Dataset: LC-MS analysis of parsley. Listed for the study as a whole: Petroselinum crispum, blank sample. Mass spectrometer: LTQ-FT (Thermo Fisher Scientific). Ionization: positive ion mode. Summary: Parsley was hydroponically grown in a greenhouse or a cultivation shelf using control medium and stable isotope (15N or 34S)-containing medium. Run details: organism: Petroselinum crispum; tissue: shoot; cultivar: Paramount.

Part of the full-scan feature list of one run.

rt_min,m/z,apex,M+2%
66.38,834.227,1.7e4,-
66.51,834.026,1.7e4,-
66.55,823.444,1.6e4,-
66.64,834.428,1.9e4,-
66.64,823.644,1.6e4,-
66.72,1015.759,2.5e4,-
66.72,1373.072,1.9e4,-
66.77,1372.738,4.3e4,-
67.01,1028.553,9.1e4,-
67.01,1028.305,3.9e4,-
67.11,1025.559,2.3e4,-
67.11,1025.309,1.7e4,-
67.16,637.309,3.3e4,-
67.21,1372.403,8.7e4,-
67.26,217.050,2.3e4,-
67.44,1221.618,7.7e4,-
67.53,978.095,4.6e4,-
67.58,988.478,2.3e4,-
67.58,1221.370,1.8e4,-
67.62,977.895,3.4e4,-
67.62,989.279,2.9e4,-
67.62,1235.843,1.6e4,-
67.66,988.678,4.3e4,3
67.66,978.496,2.7e4,-
67.70,988.878,4.9e4,-
67.70,978.295,4.5e4,-
67.70,989.078,4.3e4,-
67.70,977.696,2.3e4,-
67.70,988.278,1.9e4,-
67.70,985.885,1.7e4,25
67.75,1223.365,4.3e4,-
67.75,1223.618,1.7e4,-
67.97,217.050,8.2e4,-
68.21,587.245,4.3e4,-
68.51,324.207,1.8e4,-
68.60,329.282,5.0e4,-
68.98,1024.989,1.1e5,-
68.98,1011.011,9.0e4,-
68.98,1010.762,2.5e4,-
68.98,1347.578,2.4e4,-
